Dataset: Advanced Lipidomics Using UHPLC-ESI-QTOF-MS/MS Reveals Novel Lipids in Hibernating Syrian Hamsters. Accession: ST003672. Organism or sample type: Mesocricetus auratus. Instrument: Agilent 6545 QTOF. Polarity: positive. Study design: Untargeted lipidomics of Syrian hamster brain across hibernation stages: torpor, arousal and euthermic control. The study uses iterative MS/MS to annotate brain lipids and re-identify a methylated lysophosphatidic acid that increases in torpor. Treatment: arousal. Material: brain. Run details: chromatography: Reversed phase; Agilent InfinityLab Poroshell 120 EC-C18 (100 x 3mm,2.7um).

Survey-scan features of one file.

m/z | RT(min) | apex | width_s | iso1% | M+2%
1618.262 | 11.30 | 3.1e3 | 5 | 96 | 50
584.525 | 11.30 | 1.7e3 | 9 | 57 | -
1478.089 | 11.30 | 1.6e3 | 7 | 88 | -
812.515 | 11.30 | 1.3e3 | 7 | - | -
463.316 | 11.30 | 1.1e3 | 55 | - | -
952.523 | 11.30 | 1.0e3 | 9 | - | -
743.615 | 11.30 | 1.0e3 | 22 | - | -
685.622 | 11.30 | 8.6e2 | 5 | - | -
606.458 | 11.30 | 8.4e2 | 28 | - | -
727.546 | 11.30 | 8.3e2 | 6 | - | -
485.440 | 11.30 | 7.8e2 | 36 | - | -
1480.107 | 11.32 | 4.0e3 | 6 | 94 | 41
1502.088 | 11.32 | 2.6e3 | 6 | 66 | 77
705.561 | 11.32 | 2.6e3 | 10 | 33 | -
1524.070 | 11.32 | 2.3e3 | 6 | 91 | 64
766.516 | 11.32 | 1.8e3 | 8 | 44 | -
857.502 | 11.32 | 1.4e3 | 11 | 56 | -
549.488 | 11.32 | 1.3e3 | 11 | - | -
824.696 | 11.32 | 1.3e3 | 6 | 64 | -
790.513 | 11.32 | 1.3e3 | 6 | - | -
1522.054 | 11.32 | 1.3e3 | 6 | 81 | -
1500.073 | 11.32 | 1.3e3 | 6 | 117 | -
1546.054 | 11.32 | 1.2e3 | 5 | 110 | 104
587.539 | 11.32 | 1.0e3 | 7 | - | -
976.522 | 11.32 | 8.0e2 | 5 | - | -
870.518 | 11.34 | 1.4e3 | 10 | 57 | -
739.692 | 11.34 | 1.3e3 | 5 | - | -
358.368 | 11.34 | 8.9e2 | 10 | - | -
878.525 | 11.35 | 3.0e3 | 9 | 53 | -
782.570 | 11.35 | 2.7e3 | 10 | 48 | -
667.668 | 11.35 | 2.4e3 | 4 | - | -
725.676 | 11.35 | 2.1e3 | 7 | 65 | -
711.661 | 11.35 | 1.9e3 | 7 | 58 | -
611.606 | 11.35 | 1.2e3 | 5 | - | -
639.632 | 11.35 | 1.2e3 | 4 | - | -
894.518 | 11.35 | 1.2e3 | 8 | - | -
692.666 | 11.35 | 1.1e3 | 5 | - | -
701.596 | 11.35 | 1.1e3 | 4 | - | -
653.652 | 11.35 | 1.0e3 | 4 | - | -
984.470 | 11.35 | 9.7e2 | 5 | - | -
713.674 | 11.35 | 9.4e2 | 4 | - | -
881.509 | 11.35 | 8.7e2 | 6 | - | -
272.258 | 11.35 | 8.4e2 | 71 | - | -
681.648 | 11.35 | 7.5e2 | 4 | - | -
388.394 | 11.37 | 2.8e3 | 418 | - | -
670.536 | 11.37 | 2.8e3 | 7 | 41 | -
230.248 | 11.37 | 8.9e2 | 115 | - | -
394.352 | 11.39 | 4.4e3 | 426 | - | -
1205.038 | 11.39 | 3.3e3 | 5 | 89 | -
802.687 | 11.39 | 1.1e3 | 5 | - | -
744.552 | 11.39 | 9.0e2 | 15 | - | -
465.332 | 11.39 | 7.9e2 | 40 | - | -
675.567 | 11.40 | 6.6e3 | 6 | 48 | 13
655.469 | 11.40 | 5.8e3 | 7 | 52 | 18
617.513 | 11.40 | 2.9e3 | 6 | 55 | -
584.473 | 11.40 | 2.3e3 | 424 | - | -
313.274 | 11.40 | 2.1e3 | 8 | - | -
599.503 | 11.40 | 2.0e3 | 7 | - | -
803.600 | 11.40 | 1.1e3 | 6 | - | -
744.632 | 11.40 | 1.1e3 | 5 | - | -
285.334 | 11.40 | 9.6e2 | 47 | - | -
131.162 | 11.40 | 8.4e2 | 47 | - | -
495.479 | 11.40 | 8.3e2 | 23 | - | -
870.669 | 11.42 | 3.7e3 | 7 | 54 | -
104.107 | 11.42 | 3.4e3 | 10 | - | -
783.102 | 11.42 | 2.3e3 | 5 | - | -
766.576 | 11.42 | 1.8e3 | 5 | - | -
834.603 | 11.42 | 1.3e3 | 7 | 69 | -
948.716 | 11.42 | 1.2e3 | 8 | - | -
389.397 | 11.42 | 1.1e3 | 39 | - | -
178.133 | 11.42 | 7.1e2 | 9 | - | -
869.561 | 11.44 | 5.0e3 | 12 | 50 | -
496.421 | 11.44 | 3.8e3 | 423 | - | -
1524.192 | 11.44 | 3.8e3 | 5 | 91 | 46
817.692 | 11.44 | 3.2e3 | 10 | 51 | -
842.542 | 11.44 | 2.8e3 | 7 | 47 | 45
596.575 | 11.44 | 1.8e3 | 9 | - | -
809.636 | 11.44 | 1.5e3 | 5 | - | -
972.530 | 11.44 | 1.5e3 | 4 | - | -
930.543 | 11.44 | 1.5e3 | 5 | - | -
822.541 | 11.44 | 1.3e3 | 7 | - | -
213.009 | 11.44 | 1.2e3 | 9 | - | -
685.435 | 11.44 | 9.2e2 | 7 | - | -
891.580 | 11.44 | 8.0e2 | 6 | - | -
920.559 | 11.44 | 8.0e2 | 4 | - | -
609.593 | 11.45 | 2.2e3 | 9 | 51 | -
1582.217 | 11.45 | 2.0e3 | 5 | 115 | -
948.588 | 11.45 | 1.5e3 | 6 | 54 | -
732.583 | 11.45 | 1.2e3 | 4 | - | -
964.583 | 11.45 | 1.2e3 | 5 | - | -
836.687 | 11.45 | 9.9e2 | 8 | - | -
242.284 | 11.45 | 7.7e2 | 36 | - | -
327.381 | 11.47 | 9.7e2 | 54 | - | -
942.616 | 11.47 | 8.9e2 | 4 | - | -
645.497 | 11.47 | 7.3e2 | 46 | - | -
798.093 | 11.49 | 5.4e3 | 5 | - | -
1608.232 | 11.49 | 2.9e3 | 5 | 97 | -
540.303 | 11.49 | 2.1e3 | 5 | - | -
928.644 | 11.49 | 2.1e3 | 5 | - | -
594.351 | 11.49 | 1.9e3 | 5 | - | -
